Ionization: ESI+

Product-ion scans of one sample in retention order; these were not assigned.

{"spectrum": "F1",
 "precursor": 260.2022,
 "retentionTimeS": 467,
 "mz_array": [84.959,85.029,105.067,136.953,153.962,159.964,163.972,174.988,176.988,177.002,177.982,209.033,219.025,258.149],
 "intensity_array": [326,999,269,545,595,411,326,545,623,276,453,255,595,559]}

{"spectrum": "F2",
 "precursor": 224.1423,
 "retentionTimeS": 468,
 "mz_array": [77.043,91.055,93.071,93.074,93.087,119.051,120.053,121.065,121.086,138.099,162.101,165.056,166.062,224.145],
 "intensity_array": [118,663,354,260,65,183,102,258,65,67,67,999,138,177]}

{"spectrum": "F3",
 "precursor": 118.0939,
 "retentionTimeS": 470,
 "mz_array": [89.905,92.858,93.078,103.054,105.035],
 "intensity_array": [223,71,165,329,999]}

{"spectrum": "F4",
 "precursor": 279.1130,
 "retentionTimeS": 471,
 "mz_array": [116.961,120.086,121.044,129.076,149.023,153.956,154.072,176.984,179.002,194.997,201.048,201.058,219.058,220.056],
 "intensity_array": [191,375,184,184,999,257,184,763,361,395,326,184,652,270]}

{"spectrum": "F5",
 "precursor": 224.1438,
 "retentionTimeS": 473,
 "mz_array": [77.043,91.052,92.060,93.070,93.080,102.046,119.050,120.959,121.066,122.066,149.023,163.075,165.054,166.059],
 "intensity_array": [155,704,178,698,295,164,333,143,862,336,96,131,999,111]}

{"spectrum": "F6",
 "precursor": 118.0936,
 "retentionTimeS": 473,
 "mz_array": [70.218,71.196,82.694,90.043,102.035,102.289,107.543],
 "intensity_array": [200,200,200,866,999,233,533]}

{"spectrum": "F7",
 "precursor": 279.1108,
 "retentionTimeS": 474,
 "mz_array": [90.949,136.950,149.022,150.982,153.956,154.095,154.961,167.032,171.045,176.987,194.999,201.045,219.059,236.033],
 "intensity_array": [107,205,999,107,221,96,158,139,104,403,153,175,441,145]}

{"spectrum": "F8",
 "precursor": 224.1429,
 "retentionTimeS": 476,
 "mz_array": [79.055,91.054,91.064,93.071,95.046,103.052,119.049,121.064,125.962,155.978,157.073,165.055,166.046,167.061],
 "intensity_array": [137,720,153,497,97,207,338,927,99,121,94,999,115,167]}

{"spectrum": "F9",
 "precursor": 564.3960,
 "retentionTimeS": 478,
 "mz_array": [89.060,178.117,181.123,183.075,232.054,260.140,356.011,401.204,405.040,406.341,493.099,523.039,547.330,548.356],
 "intensity_array": [713,285,285,362,324,314,304,304,304,333,304,324,999,390]}

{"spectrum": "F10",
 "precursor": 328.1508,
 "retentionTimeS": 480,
 "mz_array": [96.045,108.045,120.052,121.037,135.052,135.061,149.070,149.078,180.084,184.094,186.944,242.095,243.095,326.178],
 "intensity_array": [160,170,112,234,163,195,224,230,176,166,106,999,471,179]}

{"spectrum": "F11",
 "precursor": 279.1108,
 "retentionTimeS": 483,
 "mz_array": [132.997,136.949,149.024,150.030,170.025,173.051,176.983,176.996,178.998,195.001,201.048,202.999,205.019,219.062],
 "intensity_array": [168,182,999,123,121,170,284,128,231,119,116,210,161,426]}

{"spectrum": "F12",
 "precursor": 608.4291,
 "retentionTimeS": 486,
 "mz_array": [89.058,133.087,177.111,185.092,221.187,356.901,386.090,397.236,429.081,545.222,565.957,591.368,592.370,608.426],
 "intensity_array": [381,605,435,258,251,251,265,374,381,367,238,999,435,381]}

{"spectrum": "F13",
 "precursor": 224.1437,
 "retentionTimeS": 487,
 "mz_array": [78.046,91.054,93.070,95.048,103.054,109.906,119.038,119.050,121.065,163.038,165.055,165.068,166.054,177.972],
 "intensity_array": [112,999,837,100,275,103,109,154,724,171,739,183,165,124]}

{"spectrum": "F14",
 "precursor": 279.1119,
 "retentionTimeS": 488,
 "mz_array": [136.951,149.023,149.037,149.993,153.956,153.963,153.966,171.035,173.054,176.987,177.981,178.994,219.057,219.077],
 "intensity_array": [317,954,253,276,484,484,344,280,244,827,244,326,999,267]}

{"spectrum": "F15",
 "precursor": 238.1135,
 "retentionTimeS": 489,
 "mz_array": [90.034,93.069,120.047,152.999,154.063,156.079,181.075,182.091,183.093,193.074,210.109,211.085,211.100,213.072],
 "intensity_array": [514,524,386,406,455,584,693,594,960,713,999,435,396,376]}

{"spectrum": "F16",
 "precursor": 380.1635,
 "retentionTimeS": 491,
 "mz_array": [92.049,120.046,121.051,147.075,166.066,167.074,185.163,193.078,196.072,211.086,223.083,238.101,255.073,256.080],
 "intensity_array": [343,355,291,200,176,325,167,161,380,170,377,531,999,282]}

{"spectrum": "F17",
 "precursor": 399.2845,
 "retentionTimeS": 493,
 "mz_array": [92.051,121.049,135.065,137.069,137.078,154.083,184.073,203.084,220.100,255.086,264.102,266.114,269.099,380.162],
 "intensity_array": [228,309,201,285,275,208,218,231,198,402,325,999,298,198]}

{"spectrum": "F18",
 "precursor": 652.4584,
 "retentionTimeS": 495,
 "mz_array": [89.061,217.115,232.108,244.128,297.070,379.857,428.954,539.752,582.981,635.377,635.412,635.493,641.574,649.372],
 "intensity_array": [284,284,284,276,276,302,293,284,396,999,551,525,293,396]}

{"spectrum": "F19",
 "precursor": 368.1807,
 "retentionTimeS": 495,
 "mz_array": [144.046,147.062,165.069,177.066,193.085,194.097,194.132,195.125,204.081,222.094,223.098,239.115,250.008,289.007],
 "intensity_array": [318,261,325,458,388,484,204,204,312,999,325,325,344,223]}

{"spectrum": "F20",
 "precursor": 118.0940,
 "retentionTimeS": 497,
 "mz_array": [84.013,105.036,107.029,113.964],
 "intensity_array": [86,999,656,385]}

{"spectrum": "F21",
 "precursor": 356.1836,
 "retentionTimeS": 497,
 "mz_array": [91.053,135.054,135.067,137.067,176.979,182.096,205.104,210.093,227.123,264.093,295.839,328.842,338.162,354.171],
 "intensity_array": [999,171,151,167,143,265,261,620,290,159,159,139,139,175]}

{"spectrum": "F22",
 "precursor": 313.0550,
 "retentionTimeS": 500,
 "mz_array": [85.060,135.076,149.014,155.043,180.977,183.973,191.117,203.950,204.945,218.062,239.906,245.031,246.911,295.007],
 "intensity_array": [492,477,447,492,522,492,462,477,611,522,522,477,507,999]}

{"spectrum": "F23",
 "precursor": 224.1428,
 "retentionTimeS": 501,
 "mz_array": [91.055,92.054,93.070,95.055,103.052,119.051,121.065,158.007,158.986,163.044,165.054,165.070,166.058,185.978],
 "intensity_array": [662,102,723,70,73,179,476,75,73,66,999,220,196,68]}

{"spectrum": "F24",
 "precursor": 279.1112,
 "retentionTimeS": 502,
 "mz_array": [135.955,141.070,148.989,149.025,150.026,153.956,158.974,171.036,176.985,176.998,178.987,196.002,219.061,221.064],
 "intensity_array": [146,163,160,999,188,285,214,226,340,274,177,257,628,240]}

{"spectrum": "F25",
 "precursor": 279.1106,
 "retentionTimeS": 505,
 "mz_array": [121.038,136.954,141.972,149.023,153.951,163.974,176.984,177.003,178.999,180.977,201.045,219.053,219.064,238.053],
 "intensity_array": [101,175,94,999,96,82,444,96,189,183,135,219,99,91]}

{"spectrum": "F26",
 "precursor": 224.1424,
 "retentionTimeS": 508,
 "mz_array": [77.040,79.054,91.054,93.070,119.046,119.115,120.067,121.063,122.041,159.036,162.978,163.040,165.056,178.124],
 "intensity_array": [85,182,470,479,100,68,83,543,110,68,66,70,999,124]}

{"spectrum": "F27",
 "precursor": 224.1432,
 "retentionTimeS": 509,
 "mz_array": [77.038,79.053,91.054,91.063,92.061,93.069,103.056,119.047,121.065,164.041,165.054,165.078,166.061,224.142],
 "intensity_array": [116,140,401,140,150,999,182,200,548,100,862,200,224,280]}

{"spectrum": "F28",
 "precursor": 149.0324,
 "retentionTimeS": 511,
 "mz_array": [77.035,89.062,99.020,103.056,105.064,108.905,118.001,118.965,121.031,125.940,133.073,140.134],
 "intensity_array": [437,328,500,531,125,281,203,500,999,265,375,94]}

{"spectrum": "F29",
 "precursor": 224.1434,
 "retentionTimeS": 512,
 "mz_array": [80.064,91.055,93.070,95.049,116.991,119.044,121.064,122.067,124.084,135.081,165.053,165.075,166.055,167.060],
 "intensity_array": [96,999,886,163,90,141,656,211,107,90,940,96,110,96]}

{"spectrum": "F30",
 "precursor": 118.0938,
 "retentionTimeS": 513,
 "mz_array": [91.051,98.002,98.021,113.967],
 "intensity_array": [999,222,222,962]}

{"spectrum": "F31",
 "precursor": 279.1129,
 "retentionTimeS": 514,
 "mz_array": [121.027,129.068,135.945,148.990,149.021,149.040,150.026,153.956,154.965,167.038,176.985,196.014,201.046,219.058],
 "intensity_array": [227,157,151,218,999,163,274,151,160,175,862,178,318,946]}

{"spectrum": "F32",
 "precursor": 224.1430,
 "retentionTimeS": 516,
 "mz_array": [91.054,92.070,93.070,95.046,100.968,103.055,119.052,121.063,149.024,165.053,165.074,166.058,178.123,222.124],
 "intensity_array": [498,68,308,90,70,140,74,420,135,999,66,230,107,68]}

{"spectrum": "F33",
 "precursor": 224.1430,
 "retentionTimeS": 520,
 "mz_array": [77.038,91.054,92.056,92.063,93.070,97.009,103.055,119.046,120.054,121.065,122.067,149.020,165.055,165.075],
 "intensity_array": [100,810,265,262,658,143,201,168,180,253,186,94,999,149]}

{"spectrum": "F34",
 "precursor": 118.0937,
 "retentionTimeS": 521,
 "mz_array": [88.934,96.020,96.035,101.950,106.050],
 "intensity_array": [587,239,695,543,999]}

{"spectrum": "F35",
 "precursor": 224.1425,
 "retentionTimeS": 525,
 "mz_array": [79.054,91.056,91.064,93.071,93.082,105.046,109.101,119.049,121.065,121.078,132.959,165.054,166.054,166.063],
 "intensity_array": [149,381,109,595,210,118,74,120,336,172,92,999,143,107]}

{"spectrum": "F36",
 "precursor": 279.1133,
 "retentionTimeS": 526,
 "mz_array": [107.949,132.995,149.023,153.960,162.966,163.975,171.034,173.960,176.984,194.995,201.042,203.001,219.055,234.958],
 "intensity_array": [125,219,999,144,175,125,166,158,697,171,154,173,317,113]}

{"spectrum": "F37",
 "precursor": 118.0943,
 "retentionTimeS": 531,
 "mz_array": [99.948,105.039,105.048,112.047,113.962],
 "intensity_array": [695,652,738,868,999]}

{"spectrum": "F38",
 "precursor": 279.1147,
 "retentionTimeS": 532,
 "mz_array": [118.943,131.025,149.022,149.030,153.958,173.056,176.986,176.998,177.980,178.993,194.996,201.043,203.006,219.056],
 "intensity_array": [234,150,999,740,318,364,669,226,309,192,196,163,192,806]}

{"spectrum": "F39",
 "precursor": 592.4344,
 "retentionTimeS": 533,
 "mz_array": [89.059,89.068,122.950,133.092,143.111,151.098,462.811,468.083,478.487,545.091,575.331,575.363,575.425,577.366],
 "intensity_array": [67,45,49,109,77,88,53,49,52,47,63,999,74,52]}

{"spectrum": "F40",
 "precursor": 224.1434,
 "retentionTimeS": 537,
 "mz_array": [77.039,79.055,91.054,93.069,103.055,118.043,121.063,121.076,122.076,149.025,165.054,165.066,166.059,166.096],
 "intensity_array": [90,68,721,480,162,66,424,140,70,66,999,266,114,74]}

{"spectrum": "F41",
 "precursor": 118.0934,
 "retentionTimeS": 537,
 "mz_array": [76.013,79.895,87.002,106.942,110.018,113.900],
 "intensity_array": [200,200,933,733,999,500]}

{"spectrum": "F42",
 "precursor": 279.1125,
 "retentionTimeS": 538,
 "mz_array": [93.033,125.962,136.954,149.024,154.965,176.984,183.035,194.995,196.004,201.048,202.999,203.007,219.057,220.060],
 "intensity_array": [141,131,103,999,143,977,242,194,199,239,199,226,377,179]}

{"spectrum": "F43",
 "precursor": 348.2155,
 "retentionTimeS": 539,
 "mz_array": [99.079,130.065,132.081,133.065,146.062,159.120,160.073,169.083,174.132,185.088,202.122,202.134,204.135,334.874],
 "intensity_array": [293,500,405,448,766,362,508,465,422,534,999,439,482,396]}

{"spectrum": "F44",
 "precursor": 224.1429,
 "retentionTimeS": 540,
 "mz_array": [91.054,93.070,103.074,114.970,116.979,119.051,120.054,121.065,136.051,163.038,163.091,165.051,165.058,166.061],
 "intensity_array": [861,940,86,86,86,97,208,581,84,103,86,999,813,275]}

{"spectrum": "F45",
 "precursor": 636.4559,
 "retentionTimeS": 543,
 "mz_array": [156.039,187.134,255.120,434.789,442.757,454.021,463.141,487.963,520.745,523.968,619.389,619.414,620.389,622.250],
 "intensity_array": [193,350,216,216,193,187,234,222,193,193,999,263,204,193]}

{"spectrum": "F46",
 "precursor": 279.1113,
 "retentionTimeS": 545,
 "mz_array": [90.947,136.948,141.012,149.024,153.956,154.073,176.985,183.037,194.995,201.052,202.101,204.005,219.037,219.059],
 "intensity_array": [235,166,160,999,428,166,447,229,193,190,193,177,257,714]}

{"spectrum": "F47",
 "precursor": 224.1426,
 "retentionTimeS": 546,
 "mz_array": [77.042,91.055,91.066,93.070,94.073,119.049,121.063,135.038,139.087,155.972,165.055,166.058,169.035,182.980],
 "intensity_array": [74,999,255,693,150,196,655,94,74,76,706,224,94,84]}

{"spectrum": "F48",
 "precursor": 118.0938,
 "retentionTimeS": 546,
 "mz_array": [90.906,92.051,107.022,113.961,114.044],
 "intensity_array": [369,716,782,999,630]}

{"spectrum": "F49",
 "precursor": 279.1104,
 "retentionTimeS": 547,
 "mz_array": [121.030,147.034,149.026,149.050,149.984,153.956,171.035,173.054,176.986,177.989,178.999,184.087,203.998,219.061],
 "intensity_array": [173,155,999,176,164,452,216,213,591,288,195,179,182,591]}

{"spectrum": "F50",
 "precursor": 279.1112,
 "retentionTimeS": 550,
 "mz_array": [118.085,128.057,136.955,149.020,153.950,158.971,170.026,176.984,177.985,178.999,194.996,219.055,238.053,279.112],
 "intensity_array": [242,272,583,999,255,383,242,493,323,323,327,515,480,549]}

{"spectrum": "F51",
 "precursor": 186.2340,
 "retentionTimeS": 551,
 "mz_array": [84.962,102.955,114.973,116.973,118.967,128.952,130.159,132.969,134.960,141.069,146.963,148.961,161.969,176.973],
 "intensity_array": [400,256,192,344,368,184,999,272,200,216,408,384,208,232]}

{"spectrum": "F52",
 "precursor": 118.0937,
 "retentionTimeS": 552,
 "mz_array": [109.841,114.953],
 "intensity_array": [466,999]}

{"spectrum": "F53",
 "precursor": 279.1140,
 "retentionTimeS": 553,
 "mz_array": [90.949,105.034,136.950,149.023,150.028,153.955,171.037,173.053,176.987,177.985,183.037,195.995,202.997,219.055],
 "intensity_array": [225,272,298,876,332,604,264,357,999,319,340,217,391,863]}

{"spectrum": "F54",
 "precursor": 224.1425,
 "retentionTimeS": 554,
 "mz_array": [84.962,90.073,91.054,92.072,93.070,95.052,106.066,111.082,119.049,121.061,163.038,165.056,165.073,205.029],
 "intensity_array": [107,65,468,65,576,211,67,71,130,418,73,999,142,73]}

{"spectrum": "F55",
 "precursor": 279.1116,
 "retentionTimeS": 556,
 "mz_array": [114.987,136.954,148.989,149.024,153.955,153.966,162.968,176.987,201.050,202.095,204.005,219.057,236.035,246.090],
 "intensity_array": [101,118,163,999,202,133,116,348,226,101,155,500,157,105]}

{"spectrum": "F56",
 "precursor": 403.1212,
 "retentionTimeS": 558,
 "mz_array": [158.069,195.049,206.076,210.929,272.056,295.087,296.975,303.071,334.157,334.888,354.367,369.063,377.326,387.097],
 "intensity_array": [304,342,324,304,362,999,371,314,381,333,457,324,324,324]}

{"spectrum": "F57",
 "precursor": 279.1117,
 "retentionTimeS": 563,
 "mz_array": [132.993,149.024,150.028,153.959,167.032,173.055,176.985,177.980,177.988,179.005,200.000,201.048,219.055,236.033],
 "intensity_array": [236,999,248,208,167,236,506,289,230,180,174,226,341,183]}

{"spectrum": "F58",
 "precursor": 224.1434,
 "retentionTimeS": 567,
 "mz_array": [79.053,89.036,91.055,92.057,92.063,93.068,119.050,121.064,122.069,148.961,164.050,165.054,165.066,166.056],
 "intensity_array": [76,54,350,84,127,347,83,325,78,76,54,999,296,76]}

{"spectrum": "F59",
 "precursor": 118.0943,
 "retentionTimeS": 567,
 "mz_array": [91.058,94.945,105.032],
 "intensity_array": [642,523,999]}

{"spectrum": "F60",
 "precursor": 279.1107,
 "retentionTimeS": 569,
 "mz_array": [130.981,136.953,149.025,150.025,153.959,154.078,159.967,171.025,176.985,177.987,194.994,196.003,201.045,219.053],
 "intensity_array": [136,262,999,172,331,193,191,210,715,162,148,203,207,327]}

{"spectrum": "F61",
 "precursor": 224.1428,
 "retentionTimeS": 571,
 "mz_array": [79.050,91.055,93.071,93.087,103.053,105.035,105.043,119.048,121.063,149.024,163.039,163.072,165.054,166.057],
 "intensity_array": [81,373,476,71,79,91,84,99,428,107,76,89,999,200]}

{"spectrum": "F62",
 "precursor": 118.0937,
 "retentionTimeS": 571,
 "mz_array": [74.060,105.039,112.049],
 "intensity_array": [999,999,842]}

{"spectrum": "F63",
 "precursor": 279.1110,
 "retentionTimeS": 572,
 "mz_array": [118.941,149.000,149.023,153.954,176.984,177.007,177.974,179.001,194.997,195.014,201.044,202.995,219.058,220.057],
 "intensity_array": [152,135,999,223,807,220,195,252,240,269,135,183,653,261]}

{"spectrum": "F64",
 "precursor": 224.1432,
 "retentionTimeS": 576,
 "mz_array": [77.040,79.054,91.054,92.060,93.068,103.065,103.945,119.053,120.057,121.065,134.030,165.054,165.080,166.057],
 "intensity_array": [97,64,478,101,694,95,55,154,121,282,59,999,106,146]}

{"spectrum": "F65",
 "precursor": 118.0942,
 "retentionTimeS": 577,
 "mz_array": [74.937,74.988,87.005,103.062,113.959],
 "intensity_array": [587,176,646,999,529]}

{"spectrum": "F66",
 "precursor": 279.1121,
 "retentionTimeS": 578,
 "mz_array": [135.945,136.954,149.024,153.955,166.998,167.039,173.057,176.984,179.001,186.993,194.994,201.047,204.003,219.058],
 "intensity_array": [254,308,821,205,321,241,250,789,254,272,482,317,241,999]}

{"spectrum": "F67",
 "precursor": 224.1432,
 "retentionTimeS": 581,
 "mz_array": [77.039,79.053,91.054,92.079,92.979,93.071,119.044,121.065,122.064,165.054,165.070,166.062,170.071,224.141],
 "intensity_array": [145,168,653,112,119,815,208,821,142,999,340,195,122,505]}

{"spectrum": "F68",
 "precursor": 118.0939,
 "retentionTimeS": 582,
 "mz_array": [82.057,99.021,105.041,107.037,111.981],
 "intensity_array": [103,617,999,103,323]}

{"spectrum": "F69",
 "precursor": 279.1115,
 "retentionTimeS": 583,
 "mz_array": [121.030,135.948,136.951,149.025,154.075,173.053,176.984,177.002,179.000,188.930,203.003,219.058,220.060,236.036],
 "intensity_array": [354,182,244,586,197,367,999,200,185,197,194,626,213,232]}

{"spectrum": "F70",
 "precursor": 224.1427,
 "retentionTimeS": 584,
 "mz_array": [79.061,91.055,92.907,93.070,119.049,120.052,121.064,132.954,155.984,163.037,165.055,166.054,166.094,187.966],
 "intensity_array": [67,500,63,288,88,105,249,98,69,105,999,69,67,98]}

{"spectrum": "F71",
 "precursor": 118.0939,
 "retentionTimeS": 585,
 "mz_array": [72.937,75.925,88.932,93.053,105.037,105.072,105.974,113.961,114.041,115.054],
 "intensity_array": [783,648,783,810,729,783,567,621,864,999]}

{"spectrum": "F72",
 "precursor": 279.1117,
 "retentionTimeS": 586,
 "mz_array": [118.942,129.067,136.954,148.992,149.023,158.975,171.038,176.984,176.999,177.980,197.010,219.032,219.059,279.114],
 "intensity_array": [237,185,306,152,999,182,215,831,185,210,207,157,271,552]}

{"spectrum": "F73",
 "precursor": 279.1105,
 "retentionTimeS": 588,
 "mz_array": [118.945,136.951,148.987,149.023,163.976,172.005,176.985,183.035,194.996,201.048,203.002,219.057,220.059,238.074],
 "intensity_array": [119,232,159,999,129,117,451,189,258,159,139,155,135,125]}

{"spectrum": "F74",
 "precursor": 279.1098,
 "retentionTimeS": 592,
 "mz_array": [133.021,149.023,153.956,158.969,171.033,176.984,177.983,183.035,194.996,202.991,205.020,209.079,219.056,223.015],
 "intensity_array": [147,999,299,169,150,395,237,164,155,186,172,150,463,161]}

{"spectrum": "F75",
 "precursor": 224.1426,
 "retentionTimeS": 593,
 "mz_array": [90.903,91.054,93.069,93.082,118.041,120.058,121.066,149.023,163.054,165.055,165.119,166.056,184.963,196.975],
 "intensity_array": [108,376,999,218,89,181,568,126,115,953,108,206,137,121]}

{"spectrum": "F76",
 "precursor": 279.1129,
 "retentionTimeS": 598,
 "mz_array": [121.028,129.074,136.952,149.023,153.956,154.080,167.033,173.051,176.985,183.036,201.051,203.000,203.998,219.061],
 "intensity_array": [205,159,227,999,219,208,157,211,816,157,170,211,138,573]}

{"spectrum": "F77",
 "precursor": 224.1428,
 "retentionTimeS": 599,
 "mz_array": [77.039,79.055,90.038,91.054,93.070,115.050,121.054,121.064,121.073,122.067,165.054,166.058,178.986,189.091],
 "intensity_array": [113,113,80,616,787,78,70,107,70,105,999,134,68,68]}

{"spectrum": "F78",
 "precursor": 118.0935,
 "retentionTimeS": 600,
 "mz_array": [102.055,104.952,105.021,111.982,114.046],
 "intensity_array": [999,352,592,463,721]}

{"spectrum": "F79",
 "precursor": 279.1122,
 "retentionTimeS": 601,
 "mz_array": [129.067,135.943,136.955,149.022,149.989,153.956,176.971,176.983,177.985,194.993,201.050,205.017,219.057,258.014],
 "intensity_array": [122,146,158,999,219,309,119,779,146,214,153,124,536,124]}

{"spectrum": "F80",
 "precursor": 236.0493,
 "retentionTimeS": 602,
 "mz_array": [91.057,106.993,125.004,135.956,144.955,148.024,176.987,177.026,177.981,178.938,188.923,194.944,195.950,219.896],
 "intensity_array": [287,269,643,321,252,278,999,269,539,252,304,287,287,321]}

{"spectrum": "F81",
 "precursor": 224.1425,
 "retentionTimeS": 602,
 "mz_array": [78.998,91.055,92.059,93.073,103.056,119.048,120.056,121.064,149.025,158.973,165.054,166.061,187.973,214.110],
 "intensity_array": [48,590,99,445,97,56,56,335,59,59,999,201,72,56]}

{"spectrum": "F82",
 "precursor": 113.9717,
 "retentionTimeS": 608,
 "mz_array": [80.934,106.941,112.075],
 "intensity_array": [999,735,764]}

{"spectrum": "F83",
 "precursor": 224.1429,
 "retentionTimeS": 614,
 "mz_array": [79.058,90.047,91.055,93.069,94.034,102.045,103.054,119.049,121.052,121.063,122.985,129.996,165.053,224.144],
 "intensity_array": [88,96,522,796,96,88,150,279,155,485,99,147,999,112]}

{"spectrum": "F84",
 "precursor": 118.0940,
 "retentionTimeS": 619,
 "mz_array": [95.860,97.013,102.053,105.037,106.029,111.939,113.964,114.046,116.071],
 "intensity_array": [278,944,999,999,222,721,666,832,389]}

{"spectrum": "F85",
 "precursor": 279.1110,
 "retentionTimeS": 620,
 "mz_array": [135.948,136.949,149.024,153.957,162.965,171.036,173.052,176.985,177.977,179.000,194.997,219.022,219.056,236.035],
 "intensity_array": [159,256,999,151,172,224,201,454,245,248,180,175,830,237]}

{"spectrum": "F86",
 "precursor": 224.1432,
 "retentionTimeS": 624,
 "mz_array": [91.054,92.902,93.071,103.052,104.062,105.050,111.119,121.063,122.065,129.992,163.034,165.054,178.979,212.079],
 "intensity_array": [381,69,539,67,55,59,55,354,94,55,150,999,65,61]}

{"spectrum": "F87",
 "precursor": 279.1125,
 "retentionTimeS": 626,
 "mz_array": [118.942,135.946,148.991,149.024,149.038,153.958,158.976,173.051,176.983,177.985,178.995,178.998,179.009,201.052],
 "intensity_array": [435,385,240,999,225,664,245,440,924,285,285,350,230,245]}

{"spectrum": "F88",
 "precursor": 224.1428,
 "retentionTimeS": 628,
 "mz_array": [91.054,92.061,93.070,95.050,119.052,119.063,121.066,163.072,163.980,164.047,165.051,166.059,193.074,206.997],
 "intensity_array": [648,203,902,453,195,203,550,203,257,203,999,375,187,207]}

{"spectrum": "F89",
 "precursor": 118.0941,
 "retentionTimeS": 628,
 "mz_array": [83.933,97.007,105.037,112.003,113.964],
 "intensity_array": [642,713,999,500,785]}

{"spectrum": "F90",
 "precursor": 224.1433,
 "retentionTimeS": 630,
 "mz_array": [89.039,91.054,92.056,93.069,119.048,120.056,121.067,122.064,129.991,147.074,163.042,163.113,165.054,166.061],
 "intensity_array": [49,842,70,427,123,85,322,111,86,49,49,53,999,169]}

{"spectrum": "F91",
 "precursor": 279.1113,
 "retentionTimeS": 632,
 "mz_array": [136.951,149.025,150.994,163.007,166.985,176.984,194.998,201.049,201.060,204.009,219.055,220.042,236.044,238.046],
 "intensity_array": [325,999,176,185,167,520,199,221,203,185,646,167,402,271]}
